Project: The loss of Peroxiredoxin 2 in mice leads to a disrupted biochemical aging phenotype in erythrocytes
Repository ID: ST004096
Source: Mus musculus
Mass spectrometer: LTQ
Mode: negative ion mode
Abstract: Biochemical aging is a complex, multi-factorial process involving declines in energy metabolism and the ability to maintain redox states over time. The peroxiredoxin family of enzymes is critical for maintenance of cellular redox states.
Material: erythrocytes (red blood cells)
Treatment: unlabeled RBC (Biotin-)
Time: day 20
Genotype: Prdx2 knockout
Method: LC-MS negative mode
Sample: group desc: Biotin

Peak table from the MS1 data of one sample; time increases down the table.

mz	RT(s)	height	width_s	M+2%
246.6	160	1.7e3	6	-
325.0	160	1.3e3	2	-
258.8	160	1.2e3	12	-
268.5	160	1.0e3	6	-
225.2	160	2.4e3	3	-
286.2	160	1.3e3	2	-
315.1	160	1.1e3	2	-
286.9	160	3.2e3	2	18
440.5	160	1.1e3	14	-
471.2	161	3.0e3	3	-
237.0	161	1.6e3	4	-
252.7	161	1.3e3	4	-
418.4	161	1.1e3	7	-
300.9	161	1.0e3	3	-
237.2	162	1.7e3	6	-
144.3	162	3.5e3	21	-
417.3	162	1.7e3	3	-
187.1	163	6.9e3	2	-
156.4	163	2.6e3	11	-
350.3	163	1.2e3	10	-
460.2	164	3.1e3	4	-
223.0	164	1.7e3	6	-
206.2	164	1.7e3	5	-
272.8	164	1.1e3	6	-
360.0	164	3.9e3	4	-
311.1	164	3.8e3	5	-
362.1	164	1.7e3	4	-
326.5	164	1.2e3	4	-
194.2	165	1.8e3	9	-
238.1	165	3.9e3	2	-
312.3	165	2.4e3	13	-
367.0	165	1.2e3	3	-
373.1	165	1.1e3	5	-
203.1	166	3.3e3	5	-
363.2	166	1.0e3	6	-
374.4	166	1.2e3	4	-
361.0	166	1.0e3	5	-
418.2	166	1.1e3	6	-
178.1	167	1.2e4	2	-
177.2	167	4.1e3	3	-
273.1	167	1.0e3	2	-
250.8	167	3.1e3	21	-
326.8	167	1.0e3	6	-
192.1	168	1.0e3	8	-
228.9	168	8.2e3	13	-
191.1	168	3.3e3	2	-
120.4	169	4.6e3	4	-
515.4	169	3.5e3	2	23
156.3	169	1.5e3	5	-
434.3	169	1.0e3	3	-
413.3	170	4.6e3	2	11
250.2	170	1.7e3	6	-
264.3	170	1.2e3	12	-
373.7	170	1.1e3	1	-
332.6	170	1.0e3	4	-
328.6	171	1.7e3	9	-
222.3	171	1.5e3	6	-
266.4	171	1.2e3	5	-
418.5	171	1.2e3	5	-
412.4	171	1.0e3	7	-
266.9	171	1.6e3	13	-
278.2	171	1.4e3	7	-
220.2	172	1.2e3	4	-
270.2	173	3.3e3	2	-
293.3	173	1.1e3	2	-
325.0	173	1.1e3	1	-
258.2	173	4.2e3	3	-
279.2	173	2.6e3	3	-
285.2	173	1.8e3	3	-
821.2	173	1.7e3	3	-
380.3	173	1.3e3	3	-
204.0	173	1.1e3	3	-
245.8	174	1.4e4	2	-
234.0	174	1.0e4	2	-
419.1	174	1.0e4	3	-
281.9	174	1.0e4	3	-
246.8	174	4.4e3	2	-
223.0	174	4.2e3	2	-
257.3	174	3.1e3	3	-
494.9	174	2.5e3	3	-
320.7	174	2.2e3	3	-
441.0	174	1.7e3	3	-
863.0	174	1.3e3	3	-
307.4	174	1.3e3	3	-
306.2	174	1.3e3	2	-
291.0	174	1.1e3	3	-
321.4	174	1.0e3	3	-
421.1	174	7.8e3	3	26
236.0	174	4.5e3	2	-
215.1	174	4.3e3	2	-
296.2	174	3.3e3	3	-
297.2	174	3.3e3	2	-
216.0	174	2.4e3	3	-
639.9	174	2.4e3	3	-
295.3	174	2.1e3	3	-
224.2	174	1.9e3	3	-
247.8	174	1.9e3	3	-
217.1	174	1.8e3	6	-
300.1	174	1.6e3	3	-
313.2	174	1.5e3	15	-
822.9	174	1.5e3	3	-
271.2	174	1.4e3	6	-
110.2	174	1.3e3	3	-
302.1	174	1.2e3	3	-
620.1	174	1.2e3	2	-
820.9	174	1.1e3	4	-
385.1	174	1.1e3	4	-
818.9	174	1.0e3	2	-
309.0	174	1.0e3	5	-
239.1	175	1.7e3	3	-
639.6	175	1.7e3	4	-
238.1	175	1.5e3	4	-
192.3	175	1.4e3	2	-
658.4	175	1.2e3	3	-
641.9	175	2.3e3	4	-
364.2	175	2.1e3	15	-
373.3	175	1.5e3	7	-
360.1	175	1.3e3	3	-
325.7	175	1.1e3	3	-
178.1	176	1.0e4	2	-
413.2	176	3.5e3	3	-
502.6	176	1.4e3	3	-
204.3	176	1.5e3	5	-
241.2	177	4.2e3	4	-
559.3	177	2.9e3	2	-
365.7	177	2.2e3	4	-
209.3	177	1.1e3	5	-
266.5	177	1.4e3	2	-
574.3	177	1.0e3	2	-
209.0	178	1.5e3	7	-
387.4	178	1.0e3	3	-
287.1	178	1.0e3	14	-
228.9	179	8.0e3	11	-
266.7	179	1.3e3	2	-
189.2	180	3.7e3	2	-
312.4	180	2.1e3	11	-
156.2	180	1.8e3	8	-
286.6	180	1.2e3	13	-
328.4	180	1.3e3	3	-
356.5	180	1.2e3	6	-
250.7	181	4.0e3	10	-
268.2	182	2.8e3	2	-
474.7	182	1.0e3	2	-
334.6	182	1.9e3	9	-
267.1	182	1.8e3	6	-
356.8	182	1.3e3	8	-
272.7	182	1.3e3	4	-
372.5	182	1.3e3	5	-
450.6	182	1.0e3	6	-
316.4	183	1.9e3	14	-
144.3	183	3.1e3	4	-
603.4	183	2.1e3	2	-
556.0	184	1.1e3	4	-
266.5	184	1.3e3	2	-
440.6	184	1.3e3	7	-
350.6	185	1.2e3	4	-
160.2	185	1.5e3	9	-
120.4	186	3.1e3	7	-
328.4	186	1.6e3	3	-
444.1	186	1.1e3	3	-
462.1	186	9.1e3	2	11
228.2	186	6.3e3	3	-
372.9	186	1.2e3	9	-
385.2	186	1.7e3	2	-
411.6	187	1.6e3	1	-
329.5	187	1.4e3	7	-
592.5	187	1.3e3	3	-
431.7	187	1.1e3	2	-
468.3	187	1.0e3	3	-
327.9	187	5.1e3	4	-
311.2	187	3.2e3	3	-
302.2	187	2.1e3	3	-
773.7	187	1.9e3	4	-
525.0	187	1.3e3	3	-
305.7	188	1.4e4	2	-
508.9	188	8.6e3	2	-
287.7	188	7.7e3	3	-
507.0	188	4.7e3	2	-
511.0	188	4.1e3	2	-
280.0	188	2.4e3	4	-
295.2	188	1.6e3	6	-
301.2	188	1.3e3	3	-
304.8	188	7.5e3	2	-
325.8	188	6.2e3	4	-
289.7	188	6.2e3	2	-
303.0	188	5.7e3	3	-
775.7	188	2.1e3	3	-
278.1	188	2.0e3	2	-
299.4	188	1.6e3	3	-
259.0	188	1.3e3	10	-
791.4	188	1.1e3	4	-
771.9	188	1.1e3	2	-
298.4	188	1.0e3	2	-
777.8	188	1.0e3	2	-
170.3	189	2.2e3	9	-
128.3	189	1.5e3	22	-
592.8	189	1.0e3	4	-
411.7	189	2.0e3	3	-
409.5	190	1.5e3	4	-
493.7	190	1.2e3	2	-
591.9	190	1.1e3	3	-
315.3	190	1.0e3	5	-
385.1	190	2.4e3	2	16
192.2	190	1.6e3	4	-
268.1	190	1.5e3	3	-
372.5	191	1.4e3	6	-
356.5	191	1.4e3	6	-
518.7	191	1.0e3	6	-
328.7	192	2.0e3	6	-
434.2	192	1.7e3	5	-
417.2	192	1.5e3	6	-
484.0	192	1.4e3	5	-
247.0	192	1.3e3	4	-
329.5	192	1.2e3	4	-
439.0	193	1.1e3	3	-
250.3	193	2.0e3	6	-
315.6	193	1.1e3	2	-
376.2	193	1.0e3	3	-
211.1	194	2.8e3	4	-
327.5	194	1.2e3	2	-
235.1	194	1.0e3	11	-
196.1	195	1.5e3	30	-
691.4	195	1.2e3	3	-
234.2	195	1.1e3	7	-
448.5	195	1.1e3	3	-
265.2	195	1.2e3	3	-
156.3	195	1.8e3	4	-
385.1	195	1.3e3	2	-
586.4	195	1.1e3	2	-
503.7	196	1.4e3	3	-
221.1	196	1.1e3	5	-
290.8	196	1.1e3	6	-
197.0	196	4.0e3	3	-
261.1	196	2.7e3	5	-
194.2	196	2.1e3	26	-
291.1	196	1.5e3	3	-
329.7	196	1.3e3	11	-
540.1	196	1.3e3	3	-
202.2	197	2.6e3	4	-
418.1	197	1.6e3	4	-
372.7	197	1.4e3	4	-
270.2	197	1.3e3	11	-
518.2	197	1.1e3	7	-
266.8	198	1.9e3	9	-
492.0	198	1.3e3	3	-
240.1	198	5.0e3	2	-
120.4	198	3.1e3	6	-
466.4	199	1.2e3	4	-
371.8	199	1.0e3	6	-
361.2	200	1.0e3	8	-
526.2	200	1.3e3	4	-
356.7	201	1.9e3	17	-
278.6	201	1.6e3	3	-
456.2	201	1.3e3	8	-
673.6	201	1.1e3	2	-
372.4	201	1.4e3	1	-
258.9	201	1.1e3	14	-
304.4	201	1.1e3	3	-
416.9	201	1.0e3	3	-
224.2	201	1.3e3	3	-
208.1	202	5.9e3	2	-
330.7	202	3.1e3	3	-
328.4	202	1.9e3	6	-
331.5	202	1.3e3	4	-
332.6	202	1.1e3	17	-
490.7	202	1.0e3	3	-
209.1	202	1.8e3	12	-
266.4	202	1.1e3	5	-
414.8	202	1.1e3	11	-
156.5	203	2.4e3	4	-
205.1	203	2.3e3	18	-
440.5	203	1.8e3	19	-
268.3	203	1.2e3	5	-
142.2	203	3.9e3	2	-
344.7	203	1.0e3	8	-
386.9	203	1.0e3	5	-
235.0	204	1.3e3	2	-
301.2	204	1.4e3	3	-
327.6	204	1.2e3	3	-
208.1	205	4.2e3	2	-
313.2	205	3.7e3	3	-
333.6	205	2.1e3	29	-
266.6	205	1.8e3	3	-
518.3	205	1.2e3	8	-
288.8	205	1.2e3	8	-
228.3	206	4.3e3	6	-
418.6	206	1.8e3	9	-
372.6	206	1.8e3	8	-
315.2	206	1.3e3	7	-
478.5	206	1.1e3	8	-
237.1	206	1.6e3	2	-
264.3	206	1.3e3	9	-
250.2	206	1.1e3	3	-
415.8	206	1.0e3	3	-
432.1	207	8.4e3	2	16
224.2	207	2.0e3	2	-
240.2	207	1.5e3	5	-
416.9	207	1.3e3	7	-
373.4	208	1.5e3	5	-
587.1	208	1.1e3	5	-
512.1	208	1.3e3	2	-
460.2	208	1.2e3	4	-
540.1	208	1.1e3	2	-
378.8	208	1.1e3	4	-
536.9	208	1.0e3	2	-
280.5	209	1.3e3	2	-
456.1	209	2.7e3	3	26
328.6	209	2.3e3	13	-
192.1	209	1.3e3	9	-
424.5	209	1.2e3	8	-
436.8	209	1.1e3	2	-
414.3	209	1.1e3	7	-
164.1	210	9.4e3	3	-
149.1	210	9.9e3	3	-
372.2	210	1.1e3	4	-
403.1	210	1.1e3	2	-
365.3	211	1.6e3	3	-
463.8	211	1.2e3	9	-
315.2	211	1.5e3	2	-
371.0	211	1.0e3	3	-
481.5	211	1.0e3	6	-
144.3	212	9.1e3	3	-
501.1	212	1.2e3	4	-
313.2	212	3.4e3	4	-
456.7	212	1.4e3	9	-
500.6	212	1.2e3	9	-
590.5	212	1.1e3	3	-
338.5	212	1.0e3	3	-
580.0	212	1.0e3	2	-
370.5	212	1.4e3	3	-
170.1	213	1.8e3	5	-
247.0	213	1.2e3	5	-
202.2	214	3.0e3	3	-
268.6	214	1.2e3	2	-
441.0	214	1.9e3	2	-
345.3	214	1.0e3	6	-
476.3	215	1.4e3	3	-
430.1	215	1.3e3	2	-
953.3	215	1.1e3	2	-
326.7	215	1.1e3	5	-
344.5	215	1.1e3	6	-
156.4	215	2.2e3	16	-
445.0	215	1.1e3	12	-
221.1	216	4.7e3	2	-
266.3	216	1.3e3	2	-
309.2	216	1.1e3	5	-
267.1	216	1.7e3	11	-
308.3	216	1.0e3	3	-
372.7	217	1.8e3	8	-
246.8	217	1.3e3	2	-
245.9	217	1.2e3	7	-
330.5	217	1.8e3	8	-
341.1	217	1.1e3	3	-
469.1	218	8.2e3	2	12
327.0	218	1.4e3	4	-
490.3	218	1.3e3	4	-
329.4	218	1.2e3	16	-
512.8	218	1.8e3	4	-
513.8	218	1.4e3	3	-
416.9	218	1.4e3	8	-
464.1	218	2.1e3	1	-
433.1	218	1.2e3	2	-
487.4	218	1.1e3	4	-
221.1	219	3.5e3	2	-
312.5	219	2.9e3	25	-
350.6	219	2.3e3	18	-
412.2	219	1.3e3	3	-
224.2	219	1.2e3	4	-
524.5	219	1.2e3	5	-
585.9	219	1.1e3	3	-
315.2	219	1.0e3	9	-
220.3	219	1.6e3	5	-
272.2	219	1.1e3	3	-
314.5	220	1.3e3	8	-
462.2	220	1.7e3	4	-
434.5	220	1.4e3	10	-
400.9	220	1.2e3	4	-
623.9	220	1.1e3	3	-
476.3	220	1.1e3	2	-
246.8	221	1.6e3	5	-
432.5	221	1.3e3	7	-
448.6	221	1.2e3	5	-
170.1	221	1.1e3	3	-
415.6	221	1.1e3	6	-
524.2	221	1.1e3	3	-
325.2	221	3.8e3	2	-
506.0	221	2.3e3	9	27
351.1	221	1.2e3	3	-
432.0	221	1.2e3	6	-
265.1	221	1.1e3	4	-
340.9	221	1.1e3	3	-
494.1	222	1.3e3	6	-
377.1	222	1.1e3	2	-
316.7	223	2.1e3	8	-
437.4	223	1.1e3	7	-
242.6	223	4.0e3	2	-
257.2	223	2.1e3	5	-
440.4	223	2.0e3	11	-
268.5	223	1.1e3	13	-
343.3	223	1.1e3	4	-
